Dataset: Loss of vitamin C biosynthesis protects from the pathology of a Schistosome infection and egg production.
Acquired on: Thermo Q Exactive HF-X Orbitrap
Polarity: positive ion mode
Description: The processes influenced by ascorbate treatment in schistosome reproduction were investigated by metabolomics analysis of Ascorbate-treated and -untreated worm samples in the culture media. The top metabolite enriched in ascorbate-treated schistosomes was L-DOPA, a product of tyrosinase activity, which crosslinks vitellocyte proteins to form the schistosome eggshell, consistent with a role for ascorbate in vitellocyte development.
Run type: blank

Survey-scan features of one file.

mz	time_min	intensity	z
114.073	2.99	6.8e4	-
170.096	2.99	6.5e4	-
216.122	2.99	6.0e4	-
203.138	2.99	5.3e4	-
168.068	3.01	6.8e4	-
179.063	3.01	6.8e4	-
272.149	3.01	6.4e4	-
464.143	3.03	8.4e4	-
372.100	3.05	1.0e5	-
103.956	3.05	9.4e4	-
140.082	3.05	6.1e4	-
85.076	3.05	6.1e4	-
553.187	3.07	1.1e5	-
143.081	3.07	9.6e4	-
172.133	3.07	7.0e4	-
522.596	3.07	6.5e4	-
452.518	3.07	5.8e4	-
114.893	3.07	5.7e4	-
212.101	3.09	3.9e5	-
109.076	3.09	1.4e5	-
108.080	3.09	9.3e4	-
385.152	3.09	8.3e4	-
272.101	3.09	6.3e4	-
409.161	3.09	6.1e4	-
336.193	3.09	6.1e4	-
310.200	3.11	1.9e5	-
204.995	3.11	9.3e4	-
127.050	3.11	6.5e4	-
121.101	3.11	6.1e4	-
289.292	3.11	5.3e4	-
399.026	3.13	1.6e5	-
383.217	3.13	1.5e5	-
276.134	3.13	1.3e5	-
295.237	3.13	1.3e5	-
168.068	3.13	1.1e5	-
365.206	3.13	1.1e5	-
537.393	3.13	1.1e5	-
236.072	3.13	9.5e4	-
591.428	3.13	8.1e4	-
370.367	3.13	7.4e4	-
143.118	3.13	6.4e4	-
77.826	3.13	6.2e4	-
142.123	3.13	6.1e4	-
760.581	3.13	5.8e4	-
128.126	3.15	3.2e5	-
118.065	3.15	1.7e5	-
251.054	3.15	1.1e5	-
357.214	3.15	8.3e4	-
639.310	3.15	7.4e4	-
272.269	3.15	7.0e4	-
421.172	3.15	6.1e4	-
240.109	3.15	5.6e4	-
139.987	3.15	5.6e4	-
326.377	3.17	7.2e5	1
185.128	3.17	1.4e5	-
555.443	3.17	1.3e5	-
199.001	3.17	1.2e5	-
367.367	3.17	1.1e5	-
540.424	3.17	1.0e5	-
610.182	3.17	9.6e4	-
142.086	3.17	7.7e4	-
162.076	3.17	6.8e4	-
357.068	3.17	6.7e4	-
77.871	3.17	5.6e4	-
214.983	3.17	5.5e4	-
77.814	3.17	5.5e4	-
283.174	3.17	5.1e4	-
144.138	3.17	5.1e4	-
361.365	3.18	2.1e5	-
81.988	3.18	2.1e5	-
116.107	3.18	2.0e5	-
235.164	3.18	1.8e5	-
213.159	3.18	1.5e5	-
341.115	3.18	1.2e5	-
655.333	3.18	1.1e5	-
213.094	3.18	1.1e5	-
112.050	3.18	1.0e5	-
125.096	3.18	7.2e4	-
704.576	3.18	6.6e4	-
106.086	3.18	6.5e4	-
239.138	3.18	6.4e4	-
184.133	3.18	6.3e4	-
212.100	3.20	4.2e5	-
423.181	3.20	4.2e5	-
146.081	3.20	1.3e5	-
272.194	3.20	1.0e5	-
430.974	3.20	9.6e4	-
257.149	3.20	9.4e4	-
216.159	3.20	9.2e4	-
99.091	3.20	9.1e4	-
209.103	3.20	9.0e4	-
141.065	3.20	8.8e4	-
282.225	3.20	8.5e4	-
373.097	3.20	5.5e4	-
212.102	3.22	3.6e5	-
262.201	3.22	2.1e5	-
628.381	3.22	7.4e4	-
164.091	3.22	7.0e4	-
151.096	3.22	6.8e4	-
126.074	3.22	5.8e4	-
397.294	3.22	5.5e4	-
245.113	3.22	5.2e4	-
195.076	3.24	3.5e5	-
111.055	3.24	2.6e5	-
169.133	3.24	2.4e5	-
388.392	3.24	2.2e5	-
225.428	3.24	1.7e5	-
131.162	3.24	1.2e5	-
307.110	3.24	1.1e5	-
156.102	3.24	9.3e4	-
339.336	3.24	9.1e4	-
210.111	3.24	7.6e4	-
347.334	3.24	7.4e4	-
675.259	3.24	6.9e4	-
160.096	3.24	6.5e4	-
227.183	3.24	6.2e4	-
553.367	3.24	5.9e4	-
424.361	3.24	5.3e4	-
168.102	3.24	4.1e4	-
212.101	3.26	4.8e5	-
368.424	3.26	4.6e5	1
221.671	3.26	2.7e5	-
212.089	3.26	2.6e5	-
540.327	3.26	1.3e5	-
198.148	3.26	1.2e5	-
88.021	3.26	1.1e5	-
610.369	3.26	9.7e4	-
85.065	3.26	8.3e4	-
200.128	3.26	7.8e4	-
213.094	3.26	7.7e4	-
634.451	3.26	7.3e4	-
226.191	3.26	6.5e4	-
382.403	3.26	6.4e4	-
286.273	3.26	6.2e4	-
360.361	3.28	9.6e5	-
298.346	3.28	7.8e5	1
281.222	3.28	3.5e5	-
246.206	3.28	2.4e5	-
354.078	3.28	1.7e5	-
305.123	3.28	1.6e5	-
212.039	3.28	1.5e5	-
212.153	3.28	1.5e5	-
198.087	3.28	1.2e5	-
252.048	3.28	1.2e5	-
118.110	3.28	1.1e5	-
230.247	3.28	8.2e4	-
215.094	3.28	8.1e4	-
143.081	3.28	7.2e4	-
158.081	3.28	6.8e4	-
216.122	3.28	6.5e4	-
94.045	3.28	6.1e4	-
164.066	3.28	5.4e4	-
214.179	3.30	2.2e5	-
340.393	3.30	2.0e5	-
415.000	3.30	2.0e5	-
144.065	3.30	1.2e5	-
87.044	3.30	6.5e4	-
202.107	3.32	6.2e4	-
282.278	3.32	5.4e4	-
82.052	3.34	1.3e5	-
130.050	3.34	1.1e5	-
204.994	3.34	8.8e4	-
145.097	3.34	5.2e4	-
388.253	3.34	5.1e4	-
221.169	3.38	1.4e6	-
188.070	3.38	1.3e6	1
257.147	3.38	6.5e5	-
156.933	3.38	2.3e5	-
258.169	3.38	2.3e5	-
118.084	3.38	1.7e5	-
108.057	3.38	1.5e5	-
172.907	3.38	1.1e5	-
140.959	3.38	1.1e5	-
193.133	3.38	1.0e5	-
142.122	3.38	7.5e4	-
182.190	3.38	7.3e4	-
157.097	3.38	6.9e4	-
442.335	3.38	5.2e4	-
115.039	3.38	4.9e4	-
224.127	3.38	4.6e4	-
234.076	3.39	1.5e6	-
267.206	3.39	1.8e5	-
252.048	3.39	9.9e4	-
124.120	3.39	7.5e4	-
183.061	3.39	7.1e4	-
236.072	3.39	6.9e4	-
77.882	3.39	5.1e4	-
341.396	3.41	7.9e4	-
192.987	3.41	7.0e4	-
98.060	3.41	6.5e4	-
98.919	3.41	6.3e4	-
153.063	3.41	6.1e4	-
391.283	3.41	5.9e4	-
242.175	3.41	5.5e4	-
213.113	3.43	4.0e4	-
123.117	3.45	6.2e5	-
441.331	3.45	2.7e5	-
112.895	3.45	2.0e5	-
248.169	3.45	2.0e5	-
334.337	3.45	1.3e5	-
174.112	3.45	8.4e4	-
237.195	3.45	8.0e4	-
123.940	3.45	6.4e4	-
96.922	3.47	2.2e5	-
80.948	3.47	1.8e5	-
94.929	3.47	1.4e5	-
332.206	3.47	1.4e5	-
240.268	3.47	7.5e4	-
129.138	3.47	6.0e4	-
400.377	3.47	5.2e4	-
191.138	3.47	4.8e4	-
200.968	3.47	4.6e4	-
262.179	3.49	3.1e5	-
170.096	3.49	8.9e4	-
288.269	3.49	8.2e4	-
214.983	3.49	5.7e4	-
85.076	3.49	4.4e4	-
186.148	3.49	3.9e4	-
312.362	3.51	8.2e5	1
118.065	3.51	1.1e5	-
107.966	3.51	5.2e4	-
261.109	3.51	4.6e4	-
270.315	3.53	3.4e5	1
374.341	3.53	1.2e5	-
114.073	3.53	9.0e4	-
203.177	3.53	3.6e4	-
346.309	3.55	2.4e5	-
438.377	3.55	5.1e4	-
459.349	3.57	6.9e4	-
82.945	3.57	5.7e4	-
358.206	3.57	4.9e4	-
92.058	3.57	4.5e4	-
482.404	3.59	7.3e4	-
107.060	3.59	4.5e4	-
193.002	3.61	1.3e5	-
118.065	3.61	1.1e5	-
118.083	3.61	6.9e4	-
338.260	3.61	5.6e4	-
610.182	3.61	5.0e4	-
318.291	3.62	2.9e5	-
195.087	3.62	1.7e5	-
128.126	3.62	1.4e5	-
320.288	3.62	1.1e5	-
200.139	3.62	6.6e4	-
71.082	3.62	5.5e4	-
680.479	3.62	4.3e4	-
180.101	3.64	6.7e4	-
212.237	3.64	5.4e4	-
157.133	3.64	4.9e4	-
227.211	3.66	2.1e5	-
236.127	3.66	1.7e5	-
192.122	3.66	8.4e4	-
94.045	3.66	5.9e4	-
202.195	3.68	2.1e5	-
184.169	3.68	6.0e4	-
430.087	3.68	5.5e4	-
239.094	3.68	5.1e4	-
536.164	3.68	4.1e4	-
202.232	3.70	5.9e5	-
225.426	3.70	1.7e5	-
85.065	3.70	1.1e5	-
136.075	3.70	6.3e4	-
244.190	3.70	5.0e4	-
144.927	3.72	2.2e5	-
143.081	3.72	8.6e4	-
146.117	3.74	1.7e5	-
188.127	3.74	1.2e5	-
372.100	3.74	1.1e5	-
129.065	3.74	9.5e4	-
562.340	3.74	8.4e4	-
145.133	3.74	8.3e4	-
431.085	3.74	5.7e4	-
305.302	3.76	6.9e5	1
245.190	3.76	4.3e5	1
201.425	3.76	1.2e5	-
319.201	3.76	1.1e5	-
347.313	3.76	9.6e4	-
232.144	3.76	5.5e4	-
145.097	3.76	5.4e4	-
144.101	3.76	5.4e4	-
178.035	3.76	5.3e4	-
300.471	3.78	8.7e4	-
209.012	3.78	7.0e4	-
243.133	3.78	6.0e4	-
314.180	3.78	5.8e4	-
97.076	3.80	7.9e5	-
202.174	3.80	7.5e5	-
84.081	3.80	6.8e5	-
202.127	3.80	5.6e5	-
202.234	3.80	5.5e5	1
202.188	3.80	3.7e5	-
202.196	3.80	2.6e5	-
202.162	3.80	2.6e5	-
225.427	3.80	2.0e5	-
430.388	3.80	1.6e5	-
144.174	3.80	1.0e5	-
89.079	3.80	7.6e4	-
118.146	3.80	7.2e4	-
87.044	3.80	6.3e4	-
246.270	3.80	5.7e4	-
77.815	3.80	5.5e4	-
157.097	3.80	5.1e4	-
202.186	3.82	1.1e6	-
101.071	3.82	7.1e5	-
119.126	3.82	4.1e5	-
280.190	3.82	2.4e5	-
202.199	3.82	2.3e5	-
299.313	3.82	1.4e5	-
332.271	3.82	1.2e5	-
94.065	3.82	6.5e4	-
83.074	3.82	6.2e4	-
184.169	3.82	5.2e4	-
202.126	3.84	4.7e5	-
179.125	3.84	2.8e5	-
138.066	3.84	8.5e4	-
230.247	3.84	8.0e4	-
192.138	3.84	5.4e4	-
295.102	3.85	1.1e5	-
118.099	3.85	8.0e4	-
215.102	3.85	6.8e4	-
318.278	3.87	9.4e4	-
170.096	3.87	8.5e4	-
194.153	3.87	7.0e4	-
185.165	3.87	5.5e4	-
165.113	3.89	3.0e5	-
447.116	3.89	1.1e5	-
358.979	3.89	1.1e5	-
200.139	3.89	9.6e4	-
148.096	3.89	7.3e4	-
370.294	3.89	6.9e4	-
140.104	3.89	6.4e4	-
126.091	3.89	4.9e4	-
77.873	3.89	4.6e4	-
77.884	3.89	4.4e4	-
175.034	3.89	4.4e4	-
168.113	3.89	4.3e4	-
87.091	3.91	7.6e5	-
115.086	3.91	6.2e5	-
162.112	3.91	1.0e5	-
142.122	3.91	7.0e4	-
161.128	3.93	3.3e5	-
203.138	3.93	3.1e5	-
194.119	3.93	2.1e5	-
174.112	3.93	2.1e5	-
172.094	3.93	1.2e5	-
243.206	3.93	1.2e5	-
651.795	3.93	1.1e5	-
148.133	3.93	8.6e4	-
206.066	3.93	7.7e4	-
322.077	3.93	6.3e4	-
467.537	3.93	6.1e4	-
193.133	3.93	5.7e4	-
570.456	3.93	4.9e4	-
152.070	3.93	4.6e4	-
365.206	3.93	4.3e4	-
230.174	3.93	4.3e4	-
72.081	3.93	4.0e4	-
155.118	3.93	4.0e4	-
186.185	3.95	9.8e5	1
298.310	3.95	7.6e5	-
256.299	3.95	2.2e5	-
232.190	3.95	1.2e5	-
145.097	3.95	8.5e4	-
224.127	3.95	7.4e4	-
132.065	3.95	6.7e4	-
239.148	3.97	8.3e4	-
246.170	3.97	8.3e4	-
83.046	3.97	5.5e4	-
194.997	3.97	4.3e4	-
112.087	3.99	4.5e5	-
402.356	3.99	1.4e5	-
121.039	3.99	1.4e5	-
177.013	3.99	1.3e5	-
192.987	3.99	9.8e4	-
137.071	3.99	4.0e4	-
98.919	3.99	3.8e4	-
156.138	4.01	6.4e4	-
344.227	4.01	5.0e4	-
172.116	4.01	4.3e4	-
185.092	4.01	4.1e4	-
113.071	4.03	2.4e5	-
116.107	4.03	1.7e5	-
130.122	4.03	9.2e4	-
153.063	4.03	6.7e4	-
137.065	4.03	6.1e4	-
468.439	4.03	5.9e4	-
87.055	4.03	5.7e4	-
189.090	4.03	5.4e4	-
157.170	4.03	4.9e4	-
204.102	4.05	1.7e5	-
206.123	4.05	1.6e5	-
176.139	4.05	1.4e5	-
98.096	4.05	8.3e4	-
206.062	4.05	7.3e4	-
174.920	4.05	6.3e4	-
207.087	4.05	5.9e4	-
606.368	4.05	3.7e4	-
134.119	4.07	1.6e5	-
74.060	4.07	9.6e4	-
131.081	4.07	7.1e4	-
